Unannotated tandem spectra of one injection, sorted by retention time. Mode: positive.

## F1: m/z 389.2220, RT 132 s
m_z = [339.1835,340.1849,357.1942,371.1816,371.2141,372.2181,387.2080,389.2217]
ab = [50.4,9.6,14.0,2.1,6.0,2.4,2.1,100.0]

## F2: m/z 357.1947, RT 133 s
m_z = [131.0587,135.0538,158.9118,163.0918,165.0706,196.1164,227.1625,243.9968,258.0933,267.1191,316.9424,330.9456,339.1835,340.1852,355.1772,355.2150,357.1943]
ab = [5.5,6.7,5.0,5.9,12.5,5.3,5.5,6.1,7.0,7.8,5.3,5.0,100.0,18.6,19.8,33.6,91.3]

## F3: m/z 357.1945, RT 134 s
m_z = [119.0586,123.0534,159.0556,165.0722,339.1831,340.1854,355.2122,357.1922]
ab = [5.2,4.3,3.9,4.0,95.4,13.0,29.5,100.0]

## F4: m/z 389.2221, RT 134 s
m_z = [107.0564,143.0602,285.1653,339.1848,340.1898,341.1844,355.1721,357.1917,358.1973,371.2122,387.1697,389.2226]
ab = [3.0,2.2,2.0,45.5,5.7,2.2,2.0,14.2,3.6,5.1,2.0,100.0]

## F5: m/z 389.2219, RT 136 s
m_z = [105.0389,121.0709,147.0891,154.0579,170.1335,195.0544,211.0116,229.0653,247.9238,265.0960,285.1314,298.9868,330.9108,337.8821,339.1822,340.1856,341.1733,345.1954,346.8994,355.1741,356.1815,357.1967,358.1960,359.1813,371.1770,375.1764,387.2062,389.2236]
ab = [6.8,3.5,3.7,3.5,3.5,3.5,3.7,3.6,3.6,4.5,3.7,4.1,3.5,4.9,56.5,19.8,9.4,3.6,3.5,4.7,6.0,29.0,6.4,6.7,15.6,5.0,12.7,100.0]

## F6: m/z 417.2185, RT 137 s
m_z = [119.0570,121.0733,131.0581,153.0659,159.0581,173.0731,173.1112,183.0937,187.0923,199.1277,207.1047,287.1259,299.1857,311.1603,321.1695,329.1713,339.1853,340.1833,347.1765,355.1801,357.1941,358.1969,359.2018,381.1971,417.2170]
ab = [4.2,3.0,3.3,2.7,3.8,2.9,3.8,2.6,3.6,2.8,2.8,2.6,2.6,3.4,14.3,4.7,38.2,10.3,3.8,3.8,62.9,16.4,6.5,4.6,100.0]

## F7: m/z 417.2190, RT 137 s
m_z = [97.0334,98.9532,119.0583,120.0604,130.0481,135.0890,144.0649,145.0793,147.0931,159.0943,175.0512,185.1065,229.1037,241.0596,253.1797,254.1860,299.1917,321.1726,322.1711,339.1835,340.1861,341.1857,345.1622,357.1944,358.1952,359.2060,375.1978,381.1935,387.1767,398.2237,399.2185,401.2115,415.1635,415.2332,417.2178]
ab = [2.7,2.4,2.7,2.5,2.3,2.8,6.1,6.0,5.2,4.1,3.0,4.1,2.5,2.3,6.1,3.0,2.6,4.1,3.9,36.7,4.0,2.2,2.7,49.9,7.5,2.5,2.8,6.6,3.1,2.9,3.5,2.7,3.1,2.5,100.0]

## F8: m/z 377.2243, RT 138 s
m_z = [79.0197,81.0361,91.0221,105.0372,107.0549,119.0577,121.0733,131.0589,135.0908,143.0611,145.0750,147.0546,147.0923,155.0618,159.0943,161.0758,165.0684,169.0783,171.0926,173.1117,183.0953,185.1122,187.1282,189.1066,197.1105,199.1278,203.0880,211.1282,213.1445,215.1233,253.1805,339.1820,340.1862,357.1957,358.1996,375.2066]
ab = [18.5,13.1,12.7,12.6,13.9,24.4,12.2,18.9,15.3,10.1,22.7,11.1,10.9,19.3,24.1,9.6,13.3,14.5,16.9,10.0,12.7,16.8,12.8,11.2,14.1,16.1,21.2,12.5,20.0,13.8,21.4,22.8,9.7,63.0,17.5,100.0]

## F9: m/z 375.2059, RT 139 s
m_z = [81.0360,91.0236,107.0537,111.0545,117.0405,121.0739,130.9746,131.0583,143.0583,145.0766,149.0737,151.0511,151.0902,155.0609,157.0773,159.0567,159.0959,163.0554,164.0587,169.0773,171.0943,183.0968,197.1113,203.0861,211.1294,213.1456,217.1052,313.2020,314.2060,339.1815,340.1776,341.1683,357.1939,358.1999,373.1883,375.2057]
ab = [3.7,3.5,3.5,3.8,4.6,2.9,5.9,3.8,3.2,5.9,4.4,3.2,3.0,3.6,9.5,5.2,5.0,3.3,3.1,5.1,6.7,4.9,8.7,4.2,5.5,3.2,3.6,4.9,4.7,20.7,4.1,3.0,72.2,10.8,20.2,100.0]

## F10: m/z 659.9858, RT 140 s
m_z = [325.2016,327.1910,339.1841,341.1983,342.2018,343.2120,345.1572,346.1594,355.1776,355.2122,357.1936,359.2057,360.2194,602.0209]
ab = [6.3,4.5,19.8,30.7,7.1,11.0,100.0,13.7,9.2,8.3,26.4,5.9,4.3,5.6]

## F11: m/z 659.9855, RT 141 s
m_z = [325.2037,327.2150,339.1824,340.1837,341.2003,342.1982,343.2162,345.1570,346.1616,355.1781,356.2150,357.1937,358.1985,359.2098,622.0342]
ab = [7.3,6.1,20.0,7.3,42.8,10.2,11.5,100.0,18.2,14.7,4.3,19.5,4.8,9.6,4.2]

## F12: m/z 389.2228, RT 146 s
m_z = [110.9812,124.9959,131.0585,157.0756,171.0956,261.1347,297.9779,327.1353,329.1746,331.1101,339.1837,340.1829,341.1724,342.1760,357.1959,358.1963,359.1804,360.1887,371.1755,371.1988,387.1704,387.2090,389.2237]
ab = [4.7,5.1,7.4,4.4,4.4,4.0,7.6,4.0,6.9,4.3,97.1,14.3,7.4,4.9,27.6,5.0,9.1,6.5,5.1,5.6,9.5,14.2,100.0]

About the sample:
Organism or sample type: Sarcophyton glaucum
Acquired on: maXis
Preparation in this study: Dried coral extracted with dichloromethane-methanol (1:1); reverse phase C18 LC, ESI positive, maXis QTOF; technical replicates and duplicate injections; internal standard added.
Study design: Crude extracts of Sarcophyton soft corals collected around Palau were profiled by LC-MS/MS to explore cembranoid diterpene chemistry. Samples cover two species and genetic clades from several reef sites, alongside reference cembranoid standards and blanks.
This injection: latitude and longitude as deposited: 7.31 N, 134.52 E; method: C18 reverse phase, ESI positive, maXis; material: soft coral crude extract; strain: S. glaucum clade F; extract: dichloromethane-methanol (1:1); setting: KB Channel
Dataset: Sarcophyton coral samples from Palau
MassIVE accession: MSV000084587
